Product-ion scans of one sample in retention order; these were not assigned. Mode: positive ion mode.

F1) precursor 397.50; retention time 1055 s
m/z INTENSITY
55.0545 193
57.0701 145
59.0606 999
67.0543 165
69.0699 149
71.0855 114
79.0589 137
81.0771 179
83.0929 75
89.0657 148
91.0593 200
93.0740 78
95.0897 165
105.0710 95
109.1011 149
117.0697 87
123.1167 112
133.0857 121

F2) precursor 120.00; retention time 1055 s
m/z INTENSITY
53.0025 216
53.0389 262
55.0545 727
58.0289 231
58.0653 571
59.0493 999
59.0731 427
60.0446 270
65.0386 770
67.0543 610
69.0699 369
79.0589 458
81.0771 282
91.0593 599
95.0533 293
98.9874 801
100.0789 498
118.0861 304

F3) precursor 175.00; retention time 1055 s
m/z INTENSITY
51.0232 281
53.0388 267
62.9291 311
63.0230 590
65.0386 757
79.0589 311
81.0771 258
91.0593 349
95.0533 417
95.0897 284
105.0458 265
121.0283 556
121.0394 301
133.0282 407
135.0438 526
138.9925 438
149.0232 999
163.0387 917

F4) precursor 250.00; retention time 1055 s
m/z INTENSITY
55.0545 532
57.0701 489
65.0386 451
67.0543 451
69.0699 440
69.9923 653
79.0589 415
81.0771 612
83.0929 347
91.0593 660
95.0897 999
109.1011 477
113.0344 788
115.0541 367
149.0232 817
182.0558 381
200.0664 506
244.0925 788

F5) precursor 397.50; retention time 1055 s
m/z INTENSITY
55.0545 227
57.0701 157
59.0606 999
67.0543 179
69.0699 152
71.0855 117
79.0589 167
81.0772 200
83.0929 81
89.0657 139
91.0593 239
93.0740 88
95.0897 175
105.0710 105
109.1011 152
114.0913 81
123.1167 110
133.0858 112

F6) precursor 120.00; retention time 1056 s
m/z INTENSITY
53.0388 284
55.0545 869
58.0289 263
58.0653 638
59.0493 999
59.0731 475
60.0446 278
65.0386 900
67.0543 707
69.0699 401
79.0589 491
81.0771 377
91.0593 729
95.0533 330
98.9874 957
100.0789 653
105.0710 269
118.0861 413

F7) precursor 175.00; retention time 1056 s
m/z INTENSITY
51.0232 304
53.0388 294
62.9291 291
63.0230 659
65.0386 676
79.0589 317
81.0771 240
91.0593 312
95.0533 437
95.0897 240
105.0458 294
121.0283 478
121.0395 291
133.0282 455
135.0438 581
138.9925 248
149.0232 906
163.0387 999

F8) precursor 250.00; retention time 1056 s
m/z INTENSITY
55.0545 575
57.0701 546
65.0386 421
67.0543 526
69.0699 472
69.9923 650
79.0589 465
81.0771 688
83.0929 404
91.0593 719
95.0897 999
109.1011 507
113.0344 837
149.0232 849
182.0558 420
200.0663 542
228.2319 567
244.0924 831

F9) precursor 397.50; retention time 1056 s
m/z INTENSITY
55.0545 176
57.0701 143
59.0605 999
67.0543 155
69.0699 131
71.0855 109
79.0589 143
81.0771 169
89.0657 149
91.0593 196
93.0740 77
95.0897 153
105.0710 96
109.1011 136
114.0912 71
123.1167 101
133.0857 118
163.0387 77

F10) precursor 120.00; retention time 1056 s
m/z INTENSITY
53.0388 276
55.0545 755
58.0653 593
59.0493 999
59.0731 478
60.0445 283
62.9291 219
65.0386 756
67.0543 673
69.0699 341
79.0589 522
81.0771 361
91.0593 639
95.0533 289
98.9874 819
100.0789 452
105.0710 230
118.0861 340

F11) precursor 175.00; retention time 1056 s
m/z INTENSITY
51.0232 295
53.0388 277
55.0545 199
63.0230 672
65.0386 622
79.0589 316
81.0771 217
91.0593 285
93.0740 226
95.0533 418
95.0897 215
105.0458 302
121.0283 460
121.0394 240
133.0282 464
135.0438 619
149.0232 796
163.0387 999

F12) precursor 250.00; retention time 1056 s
m/z INTENSITY
55.0544 468
57.0701 483
65.0386 348
67.0542 434
69.0699 364
69.9923 477
79.0589 447
81.0771 574
83.0929 313
91.0593 641
95.0897 818
109.1010 403
113.0343 634
149.0231 561
149.1323 312
200.0663 384
228.2318 999
244.0924 581

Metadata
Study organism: Air samples (PM2.5)
Instrument: Q Exactive HF-X
This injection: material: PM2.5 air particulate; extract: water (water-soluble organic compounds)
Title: MCOH LC-Orbitrap HRMS ESI+ WSOC Dataset
Tags: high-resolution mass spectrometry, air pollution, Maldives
